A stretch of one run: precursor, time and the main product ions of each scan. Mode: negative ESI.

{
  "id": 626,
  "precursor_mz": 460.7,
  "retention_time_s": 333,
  "ions": [[201.0,1.00]]
}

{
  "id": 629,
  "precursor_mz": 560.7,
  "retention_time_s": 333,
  "ions": [[126.9,0.18],[158.8,0.26],[160.8,0.50],[182.8,0.28],[201.1,0.18],[225.0,0.21],[238.8,0.24],[264.9,0.18],[319.8,0.18],[370.8,0.21],[372.8,1.00],[400.8,0.36]]
}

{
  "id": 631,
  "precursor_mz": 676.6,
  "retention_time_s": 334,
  "ions": [[116.9,1.00],[228.8,0.66],[247.0,0.64],[338.9,0.69],[420.8,0.78]]
}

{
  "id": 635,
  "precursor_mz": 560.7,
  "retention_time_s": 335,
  "ions": [[126.9,0.53],[158.8,0.30],[162.8,0.32],[218.9,0.22],[372.8,1.00],[398.8,0.30],[400.8,0.43]]
}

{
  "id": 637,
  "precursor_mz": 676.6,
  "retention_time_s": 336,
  "ions": [[116.9,0.97],[126.9,0.78],[228.8,0.62],[250.7,0.82],[342.9,0.72],[374.9,0.87],[418.8,0.77],[420.8,1.00],[422.8,0.62]]
}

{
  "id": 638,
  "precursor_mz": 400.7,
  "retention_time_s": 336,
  "ions": [[126.9,1.00]]
}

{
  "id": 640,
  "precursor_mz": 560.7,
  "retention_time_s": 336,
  "ions": [[114.9,0.28],[126.9,0.88],[160.8,0.30],[162.8,0.29],[216.9,0.53],[225.0,0.47],[320.8,0.31],[344.8,0.38],[370.8,0.56],[372.8,1.00],[374.7,0.52],[398.8,0.41],[400.8,0.64]]
}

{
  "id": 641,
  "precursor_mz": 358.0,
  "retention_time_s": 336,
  "ions": [[100.0,0.39],[146.0,0.34],[252.9,1.00],[253.9,0.35]]
}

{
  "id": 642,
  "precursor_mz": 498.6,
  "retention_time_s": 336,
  "ions": [[114.0,0.29],[115.0,1.00],[126.9,0.14],[164.9,0.09],[180.8,0.08],[210.9,0.08],[280.9,0.36],[281.9,0.11],[282.9,0.14],[290.8,0.08]]
}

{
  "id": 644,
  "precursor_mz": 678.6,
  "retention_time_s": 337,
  "ions": [[116.9,0.99],[252.8,0.46],[275.0,0.37],[376.8,1.00],[378.8,0.64],[420.8,0.93],[422.8,0.82]]
}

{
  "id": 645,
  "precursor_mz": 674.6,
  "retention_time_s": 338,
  "ions": [[418.8,0.66],[420.8,1.00]]
}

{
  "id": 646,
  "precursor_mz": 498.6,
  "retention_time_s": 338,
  "ions": [[114.0,0.21],[115.0,0.45],[126.9,0.16],[129.0,0.08],[164.9,0.11],[201.0,0.06],[201.0,0.07],[279.9,0.36],[280.9,1.00],[281.9,0.31],[282.9,0.59],[342.0,0.07],[392.7,0.06],[416.7,0.08],[498.8,0.08]]
}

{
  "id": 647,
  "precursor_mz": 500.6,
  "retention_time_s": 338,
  "ions": [[114.0,0.31],[115.0,1.00],[126.9,0.26],[129.0,0.14],[280.9,0.17],[281.9,0.19],[282.9,0.18],[282.9,0.38],[419.2,0.14]]
}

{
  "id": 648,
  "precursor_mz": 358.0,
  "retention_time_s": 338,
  "ions": [[152.3,0.48],[252.9,1.00],[264.1,0.69],[268.0,0.72]]
}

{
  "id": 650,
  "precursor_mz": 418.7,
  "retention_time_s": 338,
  "ions": [[126.9,1.00],[160.8,0.50],[256.9,0.53]]
}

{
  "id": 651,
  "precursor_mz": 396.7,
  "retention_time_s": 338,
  "ions": [[179.1,1.00]]
}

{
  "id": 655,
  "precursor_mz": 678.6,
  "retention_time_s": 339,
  "ions": [[342.9,0.61],[376.8,0.73],[418.8,0.77],[420.8,0.97],[422.8,1.00],[434.9,0.51]]
}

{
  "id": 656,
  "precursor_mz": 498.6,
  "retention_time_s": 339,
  "ions": [[114.0,0.43],[115.0,1.00],[126.9,0.17],[164.9,0.17],[201.0,0.19],[280.9,0.24],[282.9,0.31]]
}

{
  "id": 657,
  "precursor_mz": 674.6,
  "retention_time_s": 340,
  "ions": [[116.9,0.66],[158.8,0.64],[296.9,0.90],[340.9,1.00],[374.9,0.61],[420.8,0.72],[422.8,0.87]]
}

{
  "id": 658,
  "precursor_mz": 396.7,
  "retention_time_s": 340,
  "ions": [[126.9,1.00],[222.1,0.71]]
}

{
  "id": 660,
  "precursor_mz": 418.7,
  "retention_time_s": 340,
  "ions": [[160.8,1.00]]
}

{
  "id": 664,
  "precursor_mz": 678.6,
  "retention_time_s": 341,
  "ions": [[247.0,0.49],[252.8,0.48],[297.9,0.43],[338.9,0.71],[354.8,0.42],[370.7,0.58],[376.9,1.00],[420.8,0.49],[421.8,0.50],[422.8,0.85],[516.7,0.41]]
}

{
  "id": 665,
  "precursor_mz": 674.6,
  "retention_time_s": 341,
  "ions": [[246.8,0.75],[250.8,0.68],[284.0,0.36],[346.8,0.45],[374.8,0.44],[418.8,0.86],[420.8,1.00]]
}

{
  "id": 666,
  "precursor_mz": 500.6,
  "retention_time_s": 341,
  "ions": [[115.0,1.00],[126.9,0.13],[201.0,0.12],[280.9,0.12],[281.9,0.13],[282.9,0.34]]
}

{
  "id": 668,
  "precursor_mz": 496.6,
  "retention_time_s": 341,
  "ions": [[114.0,0.80],[115.0,1.00],[164.9,0.51],[280.9,0.51],[281.9,0.38]]
}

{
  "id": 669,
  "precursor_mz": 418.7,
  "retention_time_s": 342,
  "ions": [[126.9,0.59],[160.8,1.00]]
}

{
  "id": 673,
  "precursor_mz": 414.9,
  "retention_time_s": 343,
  "ions": [[206.9,1.00],[225.9,0.77],[309.1,0.77]]
}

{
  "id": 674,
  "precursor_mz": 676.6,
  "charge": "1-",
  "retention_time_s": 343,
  "ions": [[236.1,0.28],[238.8,0.30],[261.0,0.70],[296.9,0.34],[326.9,0.48],[338.9,0.48],[376.9,0.35],[418.8,0.59],[419.8,0.35],[420.8,1.00],[422.8,0.33],[514.8,0.37]]
}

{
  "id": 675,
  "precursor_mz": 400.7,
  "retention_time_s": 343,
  "ions": [[126.9,1.00]]
}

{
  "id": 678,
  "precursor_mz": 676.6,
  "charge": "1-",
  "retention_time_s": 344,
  "ions": [[126.9,0.25],[214.8,0.17],[247.0,0.19],[261.0,0.33],[324.9,0.20],[326.9,0.22],[338.9,0.25],[340.9,0.21],[342.9,0.16],[354.9,0.26],[356.9,0.19],[362.8,0.27],[374.9,0.33],[376.8,0.52],[378.9,0.20],[418.8,0.28],[420.8,1.00],[420.9,0.15],[421.8,0.19],[422.8,0.30],[428.0,0.21],[434.9,0.22],[438.9,0.14],[456.8,0.14],[456.8,0.16],[563.7,0.23]]
}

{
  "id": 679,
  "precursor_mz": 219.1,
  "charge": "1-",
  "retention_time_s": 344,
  "ions": [[219.1,1.00]]
}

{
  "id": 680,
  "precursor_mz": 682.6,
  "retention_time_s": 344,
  "ions": [[164.9,0.96],[220.8,0.53],[247.0,0.71],[261.0,0.82],[357.9,0.51],[378.8,0.67],[420.8,0.61],[422.8,1.00],[436.9,0.54]]
}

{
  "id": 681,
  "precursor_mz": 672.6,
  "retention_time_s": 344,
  "ions": [[126.9,0.59],[338.9,0.60],[340.9,0.71],[374.8,1.00],[418.8,0.84],[420.8,0.95]]
}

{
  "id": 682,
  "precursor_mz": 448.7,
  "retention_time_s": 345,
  "ions": [[126.9,1.00],[158.8,0.10],[160.8,0.21]]
}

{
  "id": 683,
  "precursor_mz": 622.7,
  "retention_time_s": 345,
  "ions": [[115.0,0.32],[126.9,1.00],[194.9,0.11],[228.8,0.10],[278.9,0.16],[290.8,0.67],[292.8,0.24],[334.8,0.06],[405.8,0.30],[406.8,0.90],[407.8,0.19],[408.8,0.23]]
}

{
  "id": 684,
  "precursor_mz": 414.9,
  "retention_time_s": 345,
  "ions": [[184.8,1.00],[256.9,0.69]]
}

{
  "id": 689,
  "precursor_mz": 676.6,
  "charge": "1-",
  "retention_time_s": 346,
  "ions": [[116.9,0.18],[126.9,0.26],[158.8,0.25],[238.8,0.26],[247.0,0.18],[250.8,0.26],[252.8,0.27],[261.0,0.52],[261.0,0.20],[262.0,0.24],[295.9,0.23],[312.9,0.25],[324.9,0.23],[338.9,0.23],[340.9,0.48],[340.9,0.31],[354.9,0.18],[374.8,0.25],[375.9,0.29],[376.8,0.29],[378.8,0.19],[379.8,0.19],[418.8,0.94],[419.8,0.21],[420.8,1.00],[426.8,0.22],[434.9,0.27],[500.8,0.21]]
}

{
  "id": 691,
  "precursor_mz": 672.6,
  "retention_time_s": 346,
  "ions": [[280.9,0.73],[374.8,0.60],[376.8,0.55],[418.8,0.94],[420.8,1.00],[434.9,0.57],[498.8,0.90],[500.8,0.51],[513.7,0.54],[642.9,0.49]]
}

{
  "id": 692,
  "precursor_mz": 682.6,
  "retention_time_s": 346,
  "ions": [[126.9,0.72],[164.9,0.54],[216.8,0.48],[218.8,1.00],[332.1,0.47],[420.8,0.47],[422.8,0.73],[468.8,0.61]]
}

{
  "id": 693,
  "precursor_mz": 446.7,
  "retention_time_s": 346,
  "ions": [[126.9,1.00],[158.8,0.06]]
}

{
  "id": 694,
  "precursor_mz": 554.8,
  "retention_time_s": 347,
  "ions": [[126.9,0.47],[173.0,0.38],[412.8,0.50],[470.9,0.59],[472.8,0.81],[472.9,0.51],[473.8,0.39],[474.8,1.00],[474.9,0.37],[475.8,0.43],[475.9,0.44],[476.8,0.52]]
}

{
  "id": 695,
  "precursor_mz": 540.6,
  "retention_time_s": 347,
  "ions": [[126.9,1.00]]
}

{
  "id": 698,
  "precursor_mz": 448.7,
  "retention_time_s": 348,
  "ions": [[126.9,1.00],[158.8,0.07],[160.8,0.09]]
}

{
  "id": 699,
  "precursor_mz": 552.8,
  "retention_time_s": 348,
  "ions": [[126.9,0.53],[230.8,0.29],[470.7,0.28],[470.8,0.37],[470.9,0.23],[472.8,0.92],[472.9,1.00],[473.8,0.25],[474.8,0.58]]
}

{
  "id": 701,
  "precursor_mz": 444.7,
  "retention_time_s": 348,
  "ions": [[126.9,1.00]]
}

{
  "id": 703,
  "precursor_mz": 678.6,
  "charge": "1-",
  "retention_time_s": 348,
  "ions": [[126.9,0.58],[134.9,0.29],[214.8,0.52],[221.0,0.41],[238.8,0.26],[245.0,0.48],[254.8,0.29],[260.8,0.30],[261.0,0.74],[262.0,0.29],[295.9,0.32],[324.9,0.40],[340.9,0.51],[376.8,1.00],[377.8,0.26],[420.8,0.53],[421.8,0.29],[422.8,0.62],[435.7,0.38],[518.8,0.31],[678.6,0.47]]
}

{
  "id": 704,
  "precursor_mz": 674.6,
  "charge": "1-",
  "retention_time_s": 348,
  "ions": [[172.8,0.46],[210.9,0.58],[238.8,0.47],[246.0,0.67],[252.7,0.46],[261.0,1.00],[354.9,0.47],[418.8,0.94],[420.8,0.91],[513.8,0.53],[595.6,0.57]]
}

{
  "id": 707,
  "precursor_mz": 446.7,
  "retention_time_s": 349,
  "ions": [[126.9,1.00]]
}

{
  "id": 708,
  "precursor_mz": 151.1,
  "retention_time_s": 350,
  "ions": [[149.1,1.00]]
}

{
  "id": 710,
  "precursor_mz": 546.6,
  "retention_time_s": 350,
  "ions": [[126.9,1.00],[472.7,0.04],[474.7,0.07],[474.7,0.05],[546.7,0.08]]
}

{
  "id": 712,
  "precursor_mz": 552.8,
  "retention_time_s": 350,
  "ions": [[126.9,0.31],[265.0,0.35],[286.9,0.32],[393.8,0.51],[470.9,0.35],[472.8,1.00],[473.8,0.41],[474.8,0.83]]
}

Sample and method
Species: Asparagopsis taxiformis
Instrument: Bruker timsTOF
Preparation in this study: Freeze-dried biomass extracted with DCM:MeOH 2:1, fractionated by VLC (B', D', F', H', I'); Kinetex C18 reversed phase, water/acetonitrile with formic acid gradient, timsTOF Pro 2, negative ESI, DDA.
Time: Summer
Sampling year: 2022
Material: gametophyte thalli
Sample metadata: sample source: sample
Title: Seasonal Signatures in Asparagopsis taxiformis (Rhodophyta) Holobiont: Linking Epiphytic Microbial Communities, Metabolite Profiles, and Bioactivity
Accession: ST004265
